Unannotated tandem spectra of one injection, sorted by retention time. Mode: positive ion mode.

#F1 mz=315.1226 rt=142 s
[102.0910] 13; [105.0702] 12; [107.0489] 7; [123.0432] 8; [123.1164] 12; [163.0389] 8; [179.0856] 16; [195.0806] 10; [195.1005] 7; [196.0884] 16; [205.0861] 8; [207.0812] 9; [209.0965] 26; [211.1117] 25; [218.0932] 12; [223.0750] 8; [224.0827] 14; [225.0912] 11; [227.1069] 10; [237.0914] 14; [239.1068] 80; [255.1021] 35; [265.0854] 13; [268.0737] 8; [269.1163] 11; [283.0967] 100; [297.1135] 13; [315.1202] 81

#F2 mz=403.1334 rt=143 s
[107.0494] 3; [108.0574] 4; [116.1018] 3; [161.0605] 5; [165.0635] 8; [167.0558] 9; [167.0702] 9; [191.0702] 4; [238.0926] 13; [251.1003] 34; [293.1477] 25; [297.0875] 4; [339.1351] 96; [343.1166] 5; [371.1133] 5; [388.1092] 4; [403.1341] 100

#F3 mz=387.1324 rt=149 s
[213.0434] 22; [231.0542] 100; [249.0646] 37; [254.0696] 3; [387.1321] 27

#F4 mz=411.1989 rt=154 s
[97.0282] 5; [109.0647] 5; [158.9352] 4; [233.1193] 5; [279.1645] 14; [352.8022] 4; [411.1931] 100

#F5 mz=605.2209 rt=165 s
[66.9458] 6; [116.9766] 6; [150.0561] 5; [178.0018] 6; [189.0526] 27; [309.0960] 8; [347.1654] 8; [409.8620] 6; [443.1639] 28; [605.2162] 100

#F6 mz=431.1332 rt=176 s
[87.0442] 2; [225.0211] 4; [243.0317] 5; [261.0420] 100; [279.0525] 6; [284.0586] 3; [413.1247] 11; [431.1328] 21

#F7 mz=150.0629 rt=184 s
[96.0523] 2; [105.0333] 20; [106.0366] 66; [150.0628] 100

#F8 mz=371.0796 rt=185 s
[56.9653] 5; [81.0701] 2; [89.0598] 3; [95.0859] 2; [99.0441] 3; [105.0335] 5; [109.0648] 2; [149.0605] 3; [150.9841] 6; [160.9917] 2; [179.0013] 14; [197.0120] 100; [212.9849] 9; [215.0226] 45; [220.0284] 4; [220.9887] 2; [239.0006] 8; [249.0419] 2; [265.0161] 12; [267.0542] 43; [283.0257] 20; [285.0645] 15; [371.0799] 37

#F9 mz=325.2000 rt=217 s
[71.0859] 6; [81.0701] 11; [83.0495] 7; [86.0965] 11; [91.0543] 11; [93.0699] 11; [95.0492] 7; [95.0855] 11; [97.0648] 6; [99.0440] 12; [99.0803] 7; [107.0854] 9; [109.0647] 7; [109.1013] 6; [111.0807] 6; [121.0647] 6; [121.1012] 8; [123.0803] 9; [125.0961] 8; [133.1013] 6; [135.0811] 6; [137.0960] 9; [155.1065] 8; [163.1119] 6; [261.1850] 6; [289.1798] 15; [307.1917] 13; [325.1990] 100

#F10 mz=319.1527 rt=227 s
[59.0497] 11; [71.0498] 12; [81.0700] 19; [93.0702] 16; [95.0490] 13; [95.0854] 18; [105.0339] 9; [105.0701] 12; [107.0857] 17; [109.0650] 9; [118.1541] 9; [121.1018] 12; [123.0436] 10; [123.1168] 10; [125.0602] 10; [135.0804] 15; [149.0961] 15; [163.0748] 17; [163.1115] 10; [173.1313] 10; [175.1119] 11; [179.0708] 12; [187.1117] 9; [197.0121] 10; [198.0371] 9; [241.1218] 9; [301.1817] 12; [319.1522] 100

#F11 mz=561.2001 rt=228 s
[59.9634] 3; [73.0286] 4; [89.0594] 5; [94.0187] 4; [197.0120] 53; [207.8649] 4; [208.8726] 4; [215.0228] 24; [220.0296] 5; [295.0855] 54; [313.0956] 17; [313.3868] 5; [323.0801] 100; [341.0908] 16; [444.8906] 5

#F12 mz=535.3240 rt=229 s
[59.0497] 10; [69.0340] 6; [89.0598] 18; [99.0431] 6; [102.0679] 8; [107.0854] 12; [118.9402] 5; [123.0809] 6; [125.0962] 10; [133.0859] 14; [137.0592] 8; [153.0921] 7; [191.1051] 10; [220.1058] 7; [251.1255] 10; [309.1674] 10; [326.1497] 7; [335.1832] 16; [379.2112] 20; [476.0570] 7; [512.6711] 7; [517.3060] 9; [535.3191] 100

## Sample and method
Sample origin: Homo sapiens
Instrument: Q Exactive
Study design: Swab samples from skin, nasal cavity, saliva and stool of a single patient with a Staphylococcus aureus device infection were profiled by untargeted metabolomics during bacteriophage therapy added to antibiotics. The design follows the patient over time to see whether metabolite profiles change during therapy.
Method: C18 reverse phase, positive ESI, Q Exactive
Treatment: bacteriophage therapy with antibiotics
Clinical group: Staphylococcus aureus device infection
Time: day 34
Extract: ethanol-water (1:1)
Material: skin swab
Data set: Bacteriophage
Tags: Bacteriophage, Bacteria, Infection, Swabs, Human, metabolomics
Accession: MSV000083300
